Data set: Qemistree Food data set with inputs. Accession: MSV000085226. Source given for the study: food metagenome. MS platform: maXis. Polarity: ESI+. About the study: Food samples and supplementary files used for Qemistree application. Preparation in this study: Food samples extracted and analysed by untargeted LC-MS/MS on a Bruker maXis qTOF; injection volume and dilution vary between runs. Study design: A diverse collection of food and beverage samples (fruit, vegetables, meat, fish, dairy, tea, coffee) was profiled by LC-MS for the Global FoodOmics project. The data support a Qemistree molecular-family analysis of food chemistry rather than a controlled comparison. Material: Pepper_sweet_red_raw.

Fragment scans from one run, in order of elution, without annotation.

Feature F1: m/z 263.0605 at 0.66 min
208.9973:31 / 190.9857:24 / 182.0350:19 / 177.0067:20 /
168.0186:14 / 154.0199:33 / 149.0105:23 / 140.0052:73 /
128.0228:16 / 126.0075:42 / 114.0077:100 / 105.0022:15 /
100.0106:17 / 91.0055:13

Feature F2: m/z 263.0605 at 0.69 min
237.0286:15 / 227.0083:13 / 208.9972:28 / 190.9860:20 /
182.0332:22 / 177.0083:16 / 168.0172:26 / 154.0208:33 /
149.0098:24 / 140.0046:92 / 128.0223:16 / 126.0072:36 /
114.0080:100 / 105.0025:26

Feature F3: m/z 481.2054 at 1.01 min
481.2051:18 / 320.1546:23 / 319.1507:100 / 302.1249:21 /
284.1122:4 / 278.1317:15 / 277.1295:85 / 259.1248:8

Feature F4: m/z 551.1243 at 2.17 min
447.0844:4 / 430.0764:7 / 429.0707:25 / 411.0625:16 /
405.0757:6 / 393.0492:6 / 377.0773:6 / 273.0289:8 /
249.0285:4 / 198.1084:5 / 164.0428:11 / 163.0394:100 /
145.0278:6 / 135.0451:9

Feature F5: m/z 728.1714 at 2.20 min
378.0882:12 / 377.0847:100 / 374.0758:4 / 355.1004:4 /
164.0427:4 / 163.0393:35

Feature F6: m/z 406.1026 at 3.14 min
323.2007:5 / 317.0568:13 / 247.0558:9 / 237.0310:10 /
225.0769:15 / 219.0186:12 / 208.0700:12 / 207.0662:100 /
192.0423:8 / 185.0414:11 / 175.0379:43 / 147.0455:11 /
119.0507:6 / 98.9758:7

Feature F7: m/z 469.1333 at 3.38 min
469.1350:100 / 357.2138:4 / 317.0849:30 / 260.1608:5 /
211.1445:5 / 183.1520:5 / 129.1032:3

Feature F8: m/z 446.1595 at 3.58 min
431.0988:21 / 413.0870:24 / 395.0742:13 / 383.0792:11 /
359.0779:9 / 353.0654:20 / 339.0875:9 / 330.0708:11 /
329.0668:100 / 313.0719:9 / 311.0576:7 / 300.0578:12 /
299.0539:50 / 257.1021:7

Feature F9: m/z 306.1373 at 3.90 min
185.1157:13 / 181.0714:6 / 167.1071:12 / 159.0645:5 /
158.0688:9 / 157.0685:100 / 143.1068:6 / 139.1102:9 /
122.0261:5 / 111.0250:4 / 104.9986:7 / 99.0800:7 /
97.0668:4 / 88.0405:4

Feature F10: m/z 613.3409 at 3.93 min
613.3412:100 / 561.1652:3 / 219.0990:6

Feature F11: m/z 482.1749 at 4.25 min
389.0370:11 / 321.0502:13 / 280.0422:11 / 279.0384:100 /
261.0280:26 / 255.0373:6 / 237.0293:26 / 219.0174:19 /
201.0072:7 / 187.1482:7 / 159.1188:7 / 145.1020:7 /
133.1026:7 / 127.0403:7

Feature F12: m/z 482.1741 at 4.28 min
388.1884:6 / 387.1862:17 / 335.0670:6 / 321.0491:14 /
280.0424:9 / 279.0396:100 / 261.0293:20 / 237.0293:29 /
219.0181:21 / 201.0080:9 / 187.1490:6 / 159.1179:8 /
133.1014:6 / 131.0873:6

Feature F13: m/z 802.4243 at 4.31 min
802.4234:94 / 470.2116:5 / 469.2128:22 / 468.2088:100 /
466.1916:7 / 451.1996:3 / 450.2000:16 / 432.1869:5 /
306.1552:16 / 299.2001:4 / 187.1509:3 / 144.1032:33 /
84.0813:11

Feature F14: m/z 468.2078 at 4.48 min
468.2091:100 / 452.1880:5 / 450.1993:17 / 432.1816:7 /
306.1555:20 / 288.1471:6 / 144.1031:20 / 84.0822:17

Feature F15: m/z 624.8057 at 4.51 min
623.0329:17 / 622.0303:100 / 558.0166:4 / 540.0067:11 /
477.9905:4

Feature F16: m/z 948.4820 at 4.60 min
948.4818:100 / 787.4322:3 / 786.4294:5 / 470.2151:2 /
469.2113:12 / 468.2086:55 / 466.1931:8 / 451.2019:2 /
450.1987:8 / 306.1556:6 / 189.1646:2 / 144.1025:4 /
121.1020:2 / 84.0816:5

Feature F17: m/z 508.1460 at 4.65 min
480.1121:10 / 462.1407:7 / 462.1013:4 / 435.1154:33 /
434.1096:100 / 417.1052:12 / 416.0983:52 / 333.1170:5 /
332.1155:11 / 279.0414:4 / 258.0818:4 / 145.0482:5 /
127.0395:4 / 120.0834:4

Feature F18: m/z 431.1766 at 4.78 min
321.0504:8 / 283.0361:5 / 280.0438:12 / 279.0397:100 /
261.0284:16 / 237.0287:31 / 219.0187:29 / 201.0096:6 /
190.1683:4 / 177.0093:7 / 145.1026:5 / 121.1062:6 /
105.0693:4 / 91.0563:7

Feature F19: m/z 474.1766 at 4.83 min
335.0651:7 / 321.0504:16 / 307.0388:6 / 283.2051:7 /
280.0430:13 / 279.0394:100 / 261.0299:26 / 255.0423:4 /
237.0292:30 / 219.0180:24 / 201.0076:4 / 189.1642:10 /
145.1037:4 / 119.0868:7

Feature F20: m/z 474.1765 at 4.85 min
389.0445:7 / 335.0655:8 / 321.0507:15 / 307.0316:5 /
280.0423:7 / 279.0396:100 / 261.0298:19 / 255.0412:6 /
237.0295:33 / 219.0200:20 / 201.0077:10 / 189.1653:7 /
147.1164:5 / 121.1027:5

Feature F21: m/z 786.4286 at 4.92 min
786.4299:93 / 758.3120:19 / 757.3104:61 / 667.2743:19 /
666.2693:37 / 635.2501:21 / 634.2418:51 / 606.2474:32 /
594.2455:22 / 570.7469:19 / 570.2454:32 / 469.2148:20 /
468.2089:100 / 144.1025:18

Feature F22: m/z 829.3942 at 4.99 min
829.3951:56 / 724.3557:4 / 723.3529:9 / 474.2041:8 /
357.2013:4 / 356.1985:18 / 338.1876:14 / 312.2084:4 /
310.1928:10 / 293.1296:6 / 251.1587:16 / 250.1561:100 /
146.0607:6 / 120.0816:4

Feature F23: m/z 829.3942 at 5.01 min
829.3953:39 / 723.3532:7 / 474.2046:6 / 357.2004:4 /
356.1986:14 / 339.1909:3 / 338.1876:15 / 312.2076:5 /
310.1927:12 / 293.1296:5 / 251.1590:16 / 250.1558:100 /
146.0608:6 / 120.0810:4

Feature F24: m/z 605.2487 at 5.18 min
489.2538:7 / 407.0535:8 / 389.0413:21 / 363.0616:6 /
335.0665:18 / 321.0512:26 / 307.0348:6 / 280.0441:10 /
279.0399:100 / 271.2437:6 / 261.0296:24 / 237.0283:12 /
219.0170:6 / 129.0546:6

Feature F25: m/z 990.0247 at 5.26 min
990.0231:90 / 908.9961:4 / 908.5015:3 / 470.2149:5 /
469.2131:18 / 468.2092:100 / 467.1943:3 / 466.1938:14 /
450.1991:13 / 306.1558:16 / 144.1019:11 / 129.0542:3 /
84.0811:11

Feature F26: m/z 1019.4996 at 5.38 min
1019.4998:100 / 469.2120:17 / 468.2112:58 / 466.1944:13 /
450.1996:8 / 411.1128:15 / 325.1133:8 / 306.1552:11 /
249.0621:46 / 231.0521:19 / 163.0608:8 / 145.0504:25 /
127.0383:15 / 105.0192:11

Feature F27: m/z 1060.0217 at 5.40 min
918.5063:7 / 630.2593:13 / 490.1920:5 / 469.2133:20 /
468.2108:100 / 466.1938:12 / 451.1069:12 / 450.1986:10 /
306.1534:11 / 249.0622:10 / 145.0508:9 / 144.1019:10 /
129.0550:5 / 84.0818:14

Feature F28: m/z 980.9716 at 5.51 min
980.9711:84 / 469.2144:18 / 468.2106:100 / 466.1914:16 /
451.1088:20 / 450.1985:13 / 306.1552:25 / 249.0612:15 /
231.0503:10 / 145.0497:14 / 144.1023:19 / 129.0544:9 /
127.0413:9 / 84.0823:16

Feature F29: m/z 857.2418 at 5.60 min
479.1065:13 / 411.1238:9 / 357.0883:9 / 339.0721:9 /
273.0624:10 / 250.0657:11 / 249.0615:100 / 231.0497:72 /
213.0406:29 / 145.0502:64 / 127.0401:58 / 109.0297:10 /
105.0191:35 / 85.0300:12

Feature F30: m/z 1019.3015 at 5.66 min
497.1180:6 / 479.1049:7 / 411.1142:20 / 393.1032:13 /
375.0934:8 / 250.0649:11 / 249.0623:100 / 232.0564:6 /
231.0510:36 / 213.0392:9 / 145.0503:41 / 127.0401:30 /
109.0294:6 / 105.0188:27

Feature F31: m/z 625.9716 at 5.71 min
624.0338:17 / 623.0340:100 / 622.0317:22 / 612.2502:6 /
541.0098:7 / 540.0065:5 / 468.2095:7 / 450.1982:5 /
279.0386:5 / 144.1028:3 / 84.0821:9

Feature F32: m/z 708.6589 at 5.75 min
630.2611:19 / 630.1340:13 / 629.1290:57 / 483.1024:18 /
468.2080:61 / 393.0682:22 / 389.0405:21 / 335.0671:19 /
321.0496:31 / 306.1529:14 / 279.0406:100 / 261.0296:27 /
237.0295:12 / 144.1023:17

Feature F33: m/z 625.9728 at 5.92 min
624.0330:16 / 623.0338:100 / 622.0302:20 / 541.0088:9 /
540.0104:5 / 477.9863:4 / 468.2093:4 / 279.0390:7

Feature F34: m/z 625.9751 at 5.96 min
624.0349:19 / 623.0330:100 / 622.0312:22 / 541.0075:9 /
540.0087:5 / 478.9920:3

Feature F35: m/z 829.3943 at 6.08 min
620.2590:17 / 619.2569:33 / 500.1839:13 / 474.2044:20 /
417.1856:10 / 355.1314:26 / 309.1235:34 / 293.1292:24 /
292.1180:17 / 291.1136:77 / 147.0653:10 / 146.0603:100 /
120.0814:16 / 118.0665:15

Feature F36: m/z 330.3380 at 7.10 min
330.3378:100 / 312.3282:23 / 149.0601:12 / 106.0873:8 /
88.0779:4

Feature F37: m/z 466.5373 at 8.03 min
466.5359:100 / 340.2941:10 / 339.2898:30 / 201.0525:6 /
183.0399:16 / 155.0106:14 / 127.0159:7 / 98.9826:7

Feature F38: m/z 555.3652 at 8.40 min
555.3625:100 / 377.2174:4

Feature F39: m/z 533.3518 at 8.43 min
533.3500:100 / 530.3427:7 / 198.8060:4

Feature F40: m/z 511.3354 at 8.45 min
511.3352:100 / 509.5871:6 / 508.5809:9 / 377.2159:6 /
347.2617:6 / 133.0903:7

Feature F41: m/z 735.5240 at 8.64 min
735.5251:100 / 636.5888:3 / 599.5019:2 / 597.4852:8 /
337.2754:10 / 335.2631:2 / 306.2796:25 / 184.0744:2

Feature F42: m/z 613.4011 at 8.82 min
613.4050:100 / 491.3737:7 / 377.2175:5 / 337.1014:3 /
333.1957:5 / 221.1529:3 / 195.1247:4 / 155.1073:4

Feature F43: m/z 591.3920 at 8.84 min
591.3904:100 / 588.0429:2 / 533.2726:3 / 333.1823:2 /
177.1129:3 / 89.0597:2

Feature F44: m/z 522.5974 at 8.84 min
522.5980:100 / 441.3488:2 / 270.3197:3

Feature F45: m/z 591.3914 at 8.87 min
591.3898:100 / 377.2101:4

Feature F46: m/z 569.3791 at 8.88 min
569.3777:100 / 377.2144:5 / 333.1897:4 / 261.2254:2 /
133.0903:3 / 121.1033:4 / 109.1034:3 / 93.0721:3

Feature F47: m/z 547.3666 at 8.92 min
547.3634:100 / 544.3487:4 / 377.2084:4 / 333.1906:4 /
289.1592:3 / 133.0841:3

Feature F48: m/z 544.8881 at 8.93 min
543.3463:100 / 333.1876:49 / 177.1163:38 / 121.1109:35

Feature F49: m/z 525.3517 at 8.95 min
525.3525:56 / 523.6029:49 / 522.5972:100 / 333.1866:4

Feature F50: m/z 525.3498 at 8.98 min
525.3524:26 / 523.6019:45 / 522.5975:100

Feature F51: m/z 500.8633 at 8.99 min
499.3622:78 / 499.3121:100 / 377.2214:57 / 333.1867:62

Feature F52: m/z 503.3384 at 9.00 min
503.3381:100

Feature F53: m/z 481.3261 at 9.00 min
481.3233:100 / 333.1908:7 / 256.2616:7

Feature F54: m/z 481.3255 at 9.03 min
481.3252:100 / 333.1894:9 / 256.2621:9

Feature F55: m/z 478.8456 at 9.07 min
256.2663:100

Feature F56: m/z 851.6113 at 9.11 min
851.6096:100 / 597.4822:2 / 596.4721:2 / 595.4678:4 /
575.5051:2 / 574.4898:10 / 573.4894:31 / 283.0197:55 /
265.0143:3 / 261.2234:2 / 239.2342:2

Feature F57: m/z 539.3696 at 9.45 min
539.3666:100 / 537.6133:27 / 536.6139:22 / 333.1870:6 /
282.2808:4

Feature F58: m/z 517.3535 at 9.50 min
517.3534:100

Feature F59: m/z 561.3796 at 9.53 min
561.3800:100 / 559.4713:3 / 377.2132:3 / 310.3091:4 /
133.0857:4

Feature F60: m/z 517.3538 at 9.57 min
517.3525:100

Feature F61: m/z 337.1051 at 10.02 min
100.0783:8 / 88.0767:100 / 85.1012:11

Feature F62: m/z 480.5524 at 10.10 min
480.5504:100 / 480.4575:3

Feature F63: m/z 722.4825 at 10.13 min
722.4830:16 / 601.5112:6 / 600.5070:32 / 599.5034:100 /
598.4911:7 / 597.4874:21 / 596.4731:10 / 595.4707:33 /
575.5031:7 / 573.4880:15 / 337.2748:14 / 263.2381:10 /
183.0423:8 / 148.9975:53

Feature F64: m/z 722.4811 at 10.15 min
722.4831:11 / 601.5126:7 / 600.5075:32 / 599.5041:100 /
598.4905:8 / 597.4869:18 / 596.4750:10 / 595.4703:29 /
575.5032:6 / 573.4887:13 / 337.2751:14 / 263.2373:12 /
183.0421:8 / 148.9978:52

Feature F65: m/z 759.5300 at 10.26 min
577.5158:7 / 576.5067:17 / 575.5031:47 / 574.4918:35 /
573.4883:100 / 313.2751:6 / 261.2219:3 / 239.2377:6 /
184.0736:26 / 183.0420:7

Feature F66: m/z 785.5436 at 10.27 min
603.5323:4 / 602.5200:4 / 601.5166:16 / 600.5069:39 /
599.5039:100 / 597.4886:6 / 573.4906:4 / 337.2747:8 /
263.2373:10 / 184.0736:40 / 183.0419:6

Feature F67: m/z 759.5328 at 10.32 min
757.4951:4 / 756.9976:11 / 756.4910:10 / 577.5166:7 /
576.5071:15 / 575.5023:45 / 574.4917:31 / 573.4888:100 /
335.2592:4 / 313.2737:6 / 261.2217:3 / 239.2376:6 /
184.0733:22 / 183.0416:7

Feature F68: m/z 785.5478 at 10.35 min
603.5349:4 / 602.5164:5 / 601.5148:17 / 600.5071:38 /
599.5042:100 / 597.4896:5 / 573.4886:7 / 337.2741:7 /
263.2366:9 / 184.0738:24 / 183.0417:7

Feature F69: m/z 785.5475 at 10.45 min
602.5212:6 / 601.5161:19 / 600.5073:39 / 599.5038:100 /
597.4883:4 / 575.5045:4 / 573.4871:8 / 337.2746:9 /
263.2379:10 / 184.0737:17 / 183.0419:7

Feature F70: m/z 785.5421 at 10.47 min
603.5340:5 / 602.5269:4 / 601.5146:17 / 600.5073:38 /
599.5040:100 / 597.4881:4 / 575.5001:3 / 573.4877:6 /
337.2749:8 / 263.2378:9 / 184.0740:13 / 183.0412:6

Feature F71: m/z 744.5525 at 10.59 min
623.4993:10 / 622.4897:24 / 621.4867:81 / 601.5145:11 /
600.5090:29 / 599.5041:74 / 576.5062:6 / 575.5042:13 /
574.4908:11 / 573.4897:26 / 467.2547:16 / 263.2375:10 /
167.0081:8 / 148.9975:100

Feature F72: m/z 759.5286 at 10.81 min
578.5233:7 / 577.5182:19 / 576.5054:14 / 575.5013:47 /
574.4903:40 / 573.4879:100 / 313.2760:7 / 261.2220:4 /
239.2370:6 / 184.0724:7 / 183.0421:6 / 135.1186:3

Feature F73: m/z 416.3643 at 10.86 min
416.3660:40 / 205.1223:4 / 192.1106:4 / 191.1066:25 /
177.0907:9 / 163.0757:4 / 152.0801:15 / 151.0754:100 /
150.0675:42 / 149.0949:5 / 135.0804:3 / 123.0800:4 /
122.0714:4

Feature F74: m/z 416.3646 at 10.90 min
416.3647:28 / 205.1214:4 / 191.1067:18 / 177.0913:10 /
163.0745:4 / 152.0809:9 / 151.0754:100 / 150.0679:31 /
135.0819:3 / 122.0729:4

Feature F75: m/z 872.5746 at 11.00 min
872.5785:100 / 870.1020:4 / 823.5687:3 / 708.4702:2 /
707.4600:3 / 649.4189:4 / 599.5105:2 / 591.3665:7 /
533.3242:6 / 475.2836:4 / 417.2464:3 / 200.1232:4 /
152.0816:3 / 87.0467:4

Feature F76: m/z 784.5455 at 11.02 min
603.5315:5 / 601.5118:13 / 600.5085:50 / 599.5045:100 /
577.5189:5 / 575.5046:5 / 574.4911:5 / 573.4855:16 /
339.1616:5 / 337.2753:6 / 337.1686:7 / 263.2375:6 /
184.0739:9 / 183.0413:9

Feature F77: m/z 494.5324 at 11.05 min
494.5331:100 / 492.5549:1 / 492.2981:1 / 491.2927:1 /
284.2955:1 / 271.3210:1 / 271.2816:1 / 270.3154:1 /
270.2760:2 / 256.2648:3 / 242.2459:3

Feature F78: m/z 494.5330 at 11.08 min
494.5333:100 / 492.5530:1 / 492.2945:1 / 478.5067:1 /
284.2977:1 / 271.2852:1 / 270.3202:1 / 270.2817:2 /
256.2620:1 / 243.2458:1 / 242.2863:1 / 242.2499:2 /
102.0915:1

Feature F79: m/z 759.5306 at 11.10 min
756.4705:5 / 578.5223:5 / 577.5204:21 / 576.5078:9 /
575.5009:27 / 574.4927:33 / 573.4893:100 / 335.2568:4 /
313.2745:8 / 239.2363:5 / 184.0738:7 / 183.0425:8

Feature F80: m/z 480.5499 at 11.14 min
480.5495:100 / 256.3000:3

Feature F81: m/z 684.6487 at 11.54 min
684.6507:20 / 668.6467:14 / 667.6447:45 / 666.6411:95 /
649.6369:17 / 648.6270:19 / 318.3040:9 / 301.2917:11 /
300.2878:38 / 283.2841:19 / 282.2805:100 / 265.2531:18 /
264.2708:44 / 252.2696:13

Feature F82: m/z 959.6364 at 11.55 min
959.6404:100 / 957.6523:6 / 957.1699:2 / 881.5783:3 /
765.5044:3 / 708.4589:3 / 707.4443:3 / 649.4155:3 /
591.3740:4 / 533.3276:2 / 475.2849:4 / 157.1196:2 /
117.0914:3 / 87.0455:3

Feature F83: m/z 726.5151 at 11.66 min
726.5131:19 / 724.5004:16 / 723.4889:30 / 603.5366:13 /
601.5096:12 / 600.5068:30 / 599.5033:87 / 598.4904:11 /
597.4867:27 / 577.5223:16 / 575.5008:9 / 337.2740:8 /
263.2386:8 / 148.9977:100

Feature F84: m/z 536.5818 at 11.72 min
536.5806:100 / 284.2922:5 / 283.2830:2 / 282.2773:5 /
270.3121:2 / 115.9659:2

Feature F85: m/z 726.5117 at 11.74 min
726.5135:22 / 724.4966:15 / 723.4901:33 / 601.5128:8 /
600.5062:24 / 599.5034:75 / 598.4873:11 / 597.4841:24 /
578.5228:7 / 577.5203:25 / 575.5032:12 / 467.2548:7 /
167.0101:7 / 148.9978:100

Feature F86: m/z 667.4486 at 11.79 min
667.4506:100 / 664.4581:4 / 652.1013:4 / 651.7701:3 /
553.3289:3 / 552.3290:4 / 496.2666:3 / 495.2748:3 /
438.2862:3

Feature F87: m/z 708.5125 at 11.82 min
665.4604:9 / 664.4576:44 / 663.4545:92 / 609.3984:8 /
608.3931:48 / 607.3922:100 / 553.3381:7 / 552.3326:35 /
551.3297:92 / 497.2752:5 / 496.2703:21 / 495.2670:68 /
439.2054:8 / 148.9971:5

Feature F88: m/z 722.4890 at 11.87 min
722.4796:13 / 686.4403:34 / 685.4363:100 / 663.4550:20 /
608.3962:12 / 607.3920:29 / 599.5034:17 / 596.4736:10 /
595.4705:30 / 573.4890:13 / 552.3317:9 / 551.3298:30 /
495.2660:20 / 148.9976:57

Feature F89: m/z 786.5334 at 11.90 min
664.4526:8 / 607.3945:13 / 601.5241:7 / 600.5019:8 /
599.5082:16 / 551.3375:9 / 505.3550:8 / 341.1620:6 /
339.1635:8 / 211.0926:9 / 126.0764:6 / 125.0830:43 /
124.0881:100 / 123.0901:10

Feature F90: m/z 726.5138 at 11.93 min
726.5140:18 / 724.4943:15 / 723.4921:34 / 686.4383:11 /
685.4359:25 / 600.5075:26 / 599.5035:68 / 598.4910:10 /
597.4871:24 / 578.5213:10 / 577.5186:24 / 575.5060:10 /
469.2732:9 / 148.9980:100

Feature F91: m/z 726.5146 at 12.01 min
726.5127:14 / 724.4990:15 / 723.4920:24 / 685.4326:7 /
600.5057:23 / 599.5005:70 / 598.4910:8 / 597.4866:25 /
578.5225:9 / 577.5168:27 / 575.4985:12 / 469.2681:8 /
167.0060:8 / 148.9977:100
